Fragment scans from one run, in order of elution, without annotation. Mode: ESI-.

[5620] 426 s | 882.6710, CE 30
105.1354 0.03, 114.8811 0.03
201.0712 0.12, 202.0788 1.00
202.1018 0.05, 203.0862 0.53

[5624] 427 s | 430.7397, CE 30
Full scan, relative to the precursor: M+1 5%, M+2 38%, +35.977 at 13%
73.0294 0.03, 136.0763 0.03
153.0673 0.04, 165.0686 0.06
166.0015 0.03, 201.0710 0.13
202.0788 1.00, 202.1021 0.06
203.0858 0.48, 226.2067 0.03
236.8608 0.66, 292.1280 0.05
374.7745 0.10

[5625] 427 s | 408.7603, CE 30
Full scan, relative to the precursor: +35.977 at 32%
201.0720 0.15, 202.0788 1.00
203.0866 0.52, 236.8628 0.07
238.3018 0.03, 270.8492 0.15
288.8615 0.07, 326.8163 0.11
382.7805 0.06

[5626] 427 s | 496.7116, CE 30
61.9885 0.07, 71.9623 0.03
86.9733 0.03, 106.9240 0.03
201.0720 0.13, 202.0788 1.00
203.0868 0.49, 220.8877 0.14
257.9055 0.03, 358.8002 0.11
488.7129 0.03

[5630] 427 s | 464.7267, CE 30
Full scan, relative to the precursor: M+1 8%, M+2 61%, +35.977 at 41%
97.9110 0.03, 176.1590 0.03
201.0708 0.12, 202.0788 1.00
203.0862 0.49, 236.8645 0.04
363.6708 0.03, 408.7599 0.10
426.7675 0.04

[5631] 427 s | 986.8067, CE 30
168.2041 0.03, 201.0713 0.13
202.0788 1.00, 203.0860 0.47

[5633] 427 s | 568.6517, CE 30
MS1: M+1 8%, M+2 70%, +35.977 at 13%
61.9887 0.03, 201.0716 0.10
202.0788 0.74, 202.1021 0.04
203.0859 0.39, 236.8609 0.52
292.7937 0.03, 318.8239 0.04
374.7244 0.02, 374.7728 1.00
374.8332 0.04, 392.7837 0.08
486.7224 0.03, 498.7131 0.04
503.6698 0.02, 512.6827 0.17
516.7275 0.04, 525.4828 0.03
542.6923 0.03

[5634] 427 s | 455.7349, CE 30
54.6631 0.03, 201.0698 0.15
202.0788 1.00, 203.0860 0.44

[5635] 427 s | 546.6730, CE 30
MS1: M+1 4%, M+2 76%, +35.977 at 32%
201.0706 0.09, 202.0788 1.00
203.0868 0.48, 212.8100 0.03
236.8581 0.03, 408.7617 0.09
464.7263 0.10, 520.6938 0.10

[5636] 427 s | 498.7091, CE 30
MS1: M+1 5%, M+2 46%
201.0712 0.11, 202.0788 1.00
202.1019 0.06, 203.0863 0.53
220.8876 0.08, 222.8841 0.04
240.7241 0.03, 249.8598 0.03
358.7968 0.05, 360.7961 0.06
461.1795 0.03

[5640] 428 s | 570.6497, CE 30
74.9568 0.03, 166.8705 0.03
201.0713 0.09, 202.0788 1.00
203.0867 0.50, 236.8625 0.09
238.8596 0.04, 294.8838 0.04
374.7733 0.10, 376.7721 0.17
514.6885 0.05, 533.3376 0.03

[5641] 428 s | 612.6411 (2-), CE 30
130.3180 0.04, 201.0713 0.14
202.0788 1.00, 203.0863 0.54
204.0899 0.04, 236.8639 0.04
246.1974 0.04, 285.8977 0.03
374.7715 0.16, 512.6857 0.40
1200.0068 0.04

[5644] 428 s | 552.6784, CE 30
63.9556 0.03, 126.0368 0.04
134.9195 0.03, 136.8913 0.04
194.0709 0.03, 201.0711 0.11
202.0788 1.00, 203.0859 0.50
220.8874 0.04, 358.7978 0.24
496.7074 0.05

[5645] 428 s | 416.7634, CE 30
56.9927 0.03, 93.9842 0.03
201.0713 0.15, 202.0788 1.00
203.0865 0.51, 220.8875 0.16
222.8858 0.09, 326.3839 0.03
360.7962 0.08

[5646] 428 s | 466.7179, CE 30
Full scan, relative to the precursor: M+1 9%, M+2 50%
201.0705 0.18, 202.0788 1.00
203.0861 0.51, 236.8609 0.21
394.8148 0.03, 410.7595 0.09
428.7691 0.04

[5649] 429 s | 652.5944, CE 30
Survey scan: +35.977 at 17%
98.9807 0.03, 201.0712 0.08
202.0555 0.07, 202.0788 1.00
203.0863 0.52, 236.8624 0.08
374.7740 0.21, 376.7713 0.20
476.1894 0.03, 511.1992 0.04
512.6866 0.05, 514.6823 0.13

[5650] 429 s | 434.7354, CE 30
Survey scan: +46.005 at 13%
102.9966 0.04, 201.0706 0.13
202.0556 0.05, 202.0788 1.00
203.0866 0.58, 236.8625 0.10
238.8600 0.28, 240.8555 0.07
296.8840 0.06, 400.8100 0.03

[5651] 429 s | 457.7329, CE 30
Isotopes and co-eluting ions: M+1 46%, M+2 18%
201.0712 0.12, 202.0788 1.00
203.0864 0.48, 236.8601 0.16

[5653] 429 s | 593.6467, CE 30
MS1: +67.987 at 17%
78.9588 0.03, 152.0132 0.03
201.0712 0.14, 202.0788 1.00
203.0863 0.41, 236.8614 0.22
314.7866 0.03, 374.7726 0.40
392.7869 0.03, 512.6857 0.06

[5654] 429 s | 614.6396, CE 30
113.9376 0.03, 126.0284 0.03
133.8866 0.03, 201.0718 0.12
202.0788 1.00, 203.0866 0.46
268.7508 0.03, 300.9583 0.03
374.7741 0.11, 376.7699 0.18
510.1270 0.03, 514.6860 0.24

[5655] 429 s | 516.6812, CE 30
186.8251 0.03, 201.0714 0.15
202.0788 1.00, 203.0858 0.50
219.0850 0.03, 236.8612 0.16
238.8594 0.27, 240.8579 0.07
268.7724 0.04, 376.7705 0.12
378.7715 0.08

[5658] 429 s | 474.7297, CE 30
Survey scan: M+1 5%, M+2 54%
158.8201 0.02, 201.0714 0.07
202.0788 0.65, 203.0861 0.34
236.8611 1.00, 237.8630 0.02
238.8598 0.14, 254.8725 0.06
336.8104 0.06, 354.8188 0.06
374.7727 0.69, 392.7831 0.09

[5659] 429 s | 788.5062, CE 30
201.0713 0.13, 202.0788 1.00
202.1016 0.05, 203.0870 0.58
374.7762 0.08, 472.0388 0.03
512.6848 0.52, 553.6978 0.04
588.6190 0.04, 650.6015 0.08

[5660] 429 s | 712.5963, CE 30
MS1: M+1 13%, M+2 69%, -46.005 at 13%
174.1273 0.04, 193.2428 0.03
201.0708 0.12, 202.0788 1.00
202.1017 0.05, 203.0867 0.53
374.7740 0.10, 413.1873 0.04
512.6842 0.29, 595.5834 0.04

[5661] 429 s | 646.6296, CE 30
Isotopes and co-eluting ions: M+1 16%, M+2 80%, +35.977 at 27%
69.0138 0.03, 140.0154 0.03
201.0710 0.13, 202.0788 1.00
203.0862 0.44, 251.7316 0.04
520.6927 0.09, 546.6735 0.16
564.6791 0.05

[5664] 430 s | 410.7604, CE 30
78.9593 0.04, 135.8398 0.04
201.0710 0.13, 202.0788 1.00
203.0858 0.57, 236.8608 0.04
238.8606 0.04, 270.8482 0.09
272.8473 0.12, 290.8589 0.06
326.8141 0.04, 328.8051 0.75
346.8171 0.04, 384.7755 0.10

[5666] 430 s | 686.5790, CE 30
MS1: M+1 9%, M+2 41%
160.9646 0.03, 201.0709 0.10
202.0788 1.00, 203.0865 0.50
466.7213 0.06, 548.6707 0.09
586.6248 0.04, 594.9435 0.03
604.6339 0.10

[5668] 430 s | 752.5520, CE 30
201.0712 0.07, 202.0788 0.55
202.1017 0.03, 203.0860 0.29
236.8626 0.04, 337.8326 0.02
374.7759 0.08, 376.7736 0.07
394.7840 0.02, 512.6856 0.42
512.7821 0.02, 513.6907 0.06
514.5833 0.03, 514.6025 0.02
514.6838 1.00, 515.6896 0.04
608.6345 0.03, 644.6257 0.03
650.5995 0.05, 652.5955 0.30

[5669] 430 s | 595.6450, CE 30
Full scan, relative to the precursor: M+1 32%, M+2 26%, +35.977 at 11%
85.8995 0.03, 133.1260 0.03
201.0713 0.11, 202.0552 0.06
202.0788 1.00, 203.0862 0.53
236.8619 0.06, 358.8009 0.05
374.7733 0.12, 376.7697 0.04

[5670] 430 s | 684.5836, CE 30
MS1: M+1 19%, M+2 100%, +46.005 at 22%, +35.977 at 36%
201.0712 0.11, 202.0553 0.05
202.0788 1.00, 203.0864 0.51
433.9297 0.03, 520.6935 0.08
546.6649 0.13, 602.6409 0.08
658.6078 0.08, 680.0348 0.03

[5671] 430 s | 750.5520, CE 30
201.0713 0.11, 202.0788 1.00
202.1017 0.05, 203.0862 0.50
337.2146 0.03, 374.7790 0.04
512.6852 0.64, 570.6815 0.03
606.6407 0.04, 650.6022 0.13

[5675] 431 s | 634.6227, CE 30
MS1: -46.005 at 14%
129.1383 0.03, 201.0708 0.14
202.0788 1.00, 203.0859 0.44
358.7979 0.25, 496.7139 0.18

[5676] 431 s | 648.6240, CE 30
181.0349 0.03, 196.7641 0.03
201.0710 0.12, 202.0788 1.00
203.0868 0.57, 236.8600 0.05
374.7723 0.06, 416.4326 0.04
466.7181 0.11, 522.6926 0.08
548.6658 0.16, 598.2521 0.03

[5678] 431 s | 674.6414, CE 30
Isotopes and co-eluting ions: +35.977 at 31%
78.9587 0.02, 122.9599 0.03
201.0703 0.07, 202.0788 0.57
203.0867 0.35, 236.8611 0.02
309.2933 0.02, 374.7729 0.27
428.1258 0.02, 480.7370 0.03
512.6121 0.03, 512.6852 1.00
512.7857 0.04, 513.6807 0.02
574.7047 0.04

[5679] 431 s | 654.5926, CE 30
195.0658 0.03, 201.0707 0.14
202.0788 1.00, 203.0868 0.53
236.8605 0.03, 238.8584 0.05
266.7332 0.03, 300.0384 0.03
342.8731 0.03, 374.7732 0.12
376.7699 0.29, 378.7692 0.13
514.6830 0.13, 516.6837 0.14

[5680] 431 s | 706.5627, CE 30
201.0714 0.10, 202.0788 1.00
203.0866 0.52, 236.8630 0.04
374.7726 0.31, 453.7359 0.04
471.9024 0.03, 512.6865 0.78
599.4167 0.05, 642.2787 0.04
650.6030 0.04

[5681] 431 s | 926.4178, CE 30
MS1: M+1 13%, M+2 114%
201.0716 0.12, 202.0788 1.00
202.1020 0.05, 203.0866 0.53
257.8651 0.03, 410.3748 0.04
512.6862 0.35, 650.5995 0.51
800.5152 0.10

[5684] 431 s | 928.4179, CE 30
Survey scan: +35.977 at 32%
117.9598 0.04, 201.0715 0.14
202.0788 1.00, 202.1021 0.06
203.0860 0.50, 351.0413 0.04
512.6841 0.20, 514.6844 0.18
650.5981 0.21, 652.5972 0.39
790.5154 0.05

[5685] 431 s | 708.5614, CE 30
201.0720 0.10, 202.0788 1.00
202.1020 0.07, 203.0865 0.52
287.7469 0.04, 294.8856 0.04
374.7758 0.13, 376.7727 0.11
429.8234 0.03, 432.7961 0.07
512.6809 0.19, 514.6826 0.47
532.6857 0.03, 546.6759 0.07
570.7135 0.04, 652.6003 0.06

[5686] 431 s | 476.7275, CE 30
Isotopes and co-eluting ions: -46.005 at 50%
201.0707 0.19, 202.0788 1.00
202.1025 0.07, 203.0860 0.49
236.8610 0.16, 238.8610 0.12
374.7745 0.05, 376.7723 0.12
448.7807 0.04

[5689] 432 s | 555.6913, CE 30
87.9137 0.03, 201.0711 0.09
202.0788 1.00, 203.0860 0.45
220.8893 0.04, 236.8621 0.03
330.3996 0.03, 345.8788 0.03
358.7994 0.05, 360.7979 0.06

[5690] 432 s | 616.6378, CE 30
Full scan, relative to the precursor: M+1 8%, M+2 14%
201.0705 0.10, 202.0788 1.00
203.0867 0.48, 236.8611 0.04
238.8588 0.05, 374.7726 0.05
376.7697 0.17, 378.7686 0.09
514.6838 0.08, 516.6751 0.20

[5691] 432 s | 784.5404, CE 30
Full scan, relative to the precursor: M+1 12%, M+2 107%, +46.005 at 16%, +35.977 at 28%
111.0205 0.03, 201.0715 0.13
202.0788 1.00, 203.0867 0.47
393.0751 0.04, 396.7462 0.04
411.2014 0.03, 579.5222 0.03
639.6152 0.03, 658.6022 0.33
659.6070 0.04, 684.5770 0.17

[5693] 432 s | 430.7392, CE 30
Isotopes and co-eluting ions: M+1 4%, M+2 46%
202.0788 0.04, 203.0860 0.02
236.8608 1.00, 237.8633 0.01
254.8711 0.04, 374.7724 0.16
392.7820 0.02

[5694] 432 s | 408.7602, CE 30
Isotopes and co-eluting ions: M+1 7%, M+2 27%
90.9119 0.03, 117.0544 0.03
201.0714 0.14, 202.0788 1.00
203.0866 0.51, 236.8616 0.33
270.8491 0.73, 288.8592 0.23
322.8318 0.03, 326.8145 0.60
344.8293 0.07, 382.7835 0.20
408.7610 0.08

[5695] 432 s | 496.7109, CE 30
147.8760 0.03, 170.1649 0.04
201.0709 0.13, 202.0788 1.00
203.0865 0.56, 220.8636 0.03
220.8873 0.71, 236.8618 0.14
358.7978 0.50, 376.8106 0.04

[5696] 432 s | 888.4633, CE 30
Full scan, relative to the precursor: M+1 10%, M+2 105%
94.8901 0.03, 201.0717 0.10
202.0788 1.00, 203.0861 0.52
242.1087 0.04, 357.9664 0.03
512.6821 0.24, 650.5980 0.56
728.0193 0.04, 754.4519 0.03
788.5120 0.07

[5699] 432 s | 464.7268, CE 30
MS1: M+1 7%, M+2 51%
71.9366 0.03, 81.9433 0.03
86.9722 0.03, 92.9385 0.04
139.9258 0.03, 201.0710 0.13
202.0788 1.00, 202.1019 0.04
203.0863 0.49, 236.8614 0.32
270.8482 0.06, 307.7996 0.04
345.1437 0.04, 377.1630 0.04
382.7824 0.14, 408.7610 0.61
426.7732 0.20

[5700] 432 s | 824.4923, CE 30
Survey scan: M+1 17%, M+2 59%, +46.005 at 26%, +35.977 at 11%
201.0718 0.12, 202.0788 1.00
202.1019 0.05, 203.0863 0.61
658.6082 0.08, 660.6079 0.21
684.5789 0.05, 686.5858 0.17
700.5700 0.05, 742.5541 0.08
798.5126 0.08

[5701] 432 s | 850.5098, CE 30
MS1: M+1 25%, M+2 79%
179.9975 0.03, 201.0721 0.12
202.0788 1.00, 203.0861 0.49
236.8632 0.05, 374.7719 0.04
432.4478 0.03, 512.6851 0.34
560.6641 0.04, 650.5952 0.22
783.6741 0.04

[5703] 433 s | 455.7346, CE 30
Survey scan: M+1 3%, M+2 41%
57.0001 0.01, 122.9602 0.16
201.0717 0.06, 202.0788 0.36
203.0867 0.17, 220.8875 0.02
236.8351 0.01, 236.8612 1.00
254.8726 0.05, 317.8237 0.04
323.3243 0.01, 374.7725 0.12

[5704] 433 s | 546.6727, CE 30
201.0712 0.13, 202.0788 1.00
203.0861 0.49, 236.8605 0.22
382.7820 0.06, 408.7596 0.31
426.7703 0.12, 438.7469 0.06
464.7272 0.47, 520.6942 0.32

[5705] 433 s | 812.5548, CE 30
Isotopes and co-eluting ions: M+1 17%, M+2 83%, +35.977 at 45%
193.9941 0.03, 201.0715 0.11
202.0788 1.00, 202.1019 0.06
203.0863 0.52, 371.9350 0.03
387.4305 0.03, 506.4112 0.04
512.6863 0.23, 650.5955 0.28
761.9391 0.03

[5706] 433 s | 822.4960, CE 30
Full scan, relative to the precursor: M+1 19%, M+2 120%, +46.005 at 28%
98.9368 0.03, 124.9131 0.03
201.0715 0.12, 202.0788 1.00
202.1021 0.05, 203.0861 0.51
219.8037 0.03, 332.9148 0.03
641.2264 0.03, 658.6113 0.23
684.5842 0.17, 796.5332 0.05

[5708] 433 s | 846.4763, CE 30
201.0715 0.12, 202.0577 0.03
202.0788 1.00, 203.0861 0.48
236.8617 0.05, 374.7745 0.04
376.7716 0.03, 432.7952 0.03
512.6851 0.61, 513.6887 0.06
514.5827 0.03, 514.6837 0.81
570.7115 0.18, 602.6431 0.03
650.5983 0.27, 651.6036 0.05
652.4536 0.03, 652.5957 0.90
658.6013 0.15, 684.5838 0.19
708.6283 0.02, 740.5537 0.05

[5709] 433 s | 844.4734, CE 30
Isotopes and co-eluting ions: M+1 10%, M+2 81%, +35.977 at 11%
201.0712 0.11, 202.0571 0.02
202.0788 1.00, 203.0861 0.53
218.7888 0.02, 512.6851 0.27
650.5964 0.21

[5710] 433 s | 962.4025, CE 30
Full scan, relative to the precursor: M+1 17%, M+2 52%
201.0713 0.13, 202.0581 0.02
202.0788 1.00, 203.0864 0.45
227.9775 0.02, 307.3065 0.02
595.5884 0.02, 724.5319 0.04
796.5289 0.02, 798.5122 0.13

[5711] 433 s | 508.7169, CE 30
201.0713 0.13, 202.0788 1.00
203.0861 0.53, 214.1771 0.02
236.8628 0.03, 408.7594 0.07
426.7721 0.03, 464.7263 0.03

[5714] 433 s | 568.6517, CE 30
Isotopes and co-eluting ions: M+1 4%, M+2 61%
201.0722 0.05, 202.0788 0.47
203.0864 0.24, 236.8612 0.49
254.8725 0.02, 374.7263 0.02
374.7727 1.00, 375.7788 0.01
392.7836 0.09, 512.6849 0.20

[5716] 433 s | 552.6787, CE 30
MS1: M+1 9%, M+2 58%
137.0269 0.02, 201.0709 0.15
202.0788 1.00, 203.0864 0.45
216.0478 0.02, 220.8883 0.06
358.7998 0.25, 374.7763 0.02
376.8134 0.02, 470.7135 0.02
496.7128 0.07

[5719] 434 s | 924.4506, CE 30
159.8026 0.02, 201.0716 0.14
202.0788 1.00, 202.9792 0.02
203.0860 0.49, 223.0625 0.02
712.6422 0.02, 724.5497 0.02
742.5547 0.03, 780.5140 0.03
796.5390 0.03, 798.5142 0.16

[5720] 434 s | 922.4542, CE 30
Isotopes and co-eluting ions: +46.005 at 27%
201.0717 0.13, 202.0580 0.02
202.0788 1.00, 203.0527 0.02
203.0858 0.51, 243.2285 0.02
658.6086 0.02, 684.5925 0.02
796.5184 0.17, 814.5288 0.03
822.5043 0.02

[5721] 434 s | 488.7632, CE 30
59.9297 0.02, 125.9723 0.02
159.0846 0.02, 184.9182 0.02
201.0719 0.11, 202.0586 0.01
202.0788 1.00, 203.0863 0.49
233.8742 0.02, 294.8852 0.19
312.8975 0.02, 351.7309 0.02
432.7991 0.03

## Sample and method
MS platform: Thermo Orbitrap Exploris 120
Sample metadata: run type: pooled QC; chromatography: HILIC; ACQUITY UPLC BEH Amide (150 x 2.1 mm, 1.7 μm); material: Tumor cells
Study: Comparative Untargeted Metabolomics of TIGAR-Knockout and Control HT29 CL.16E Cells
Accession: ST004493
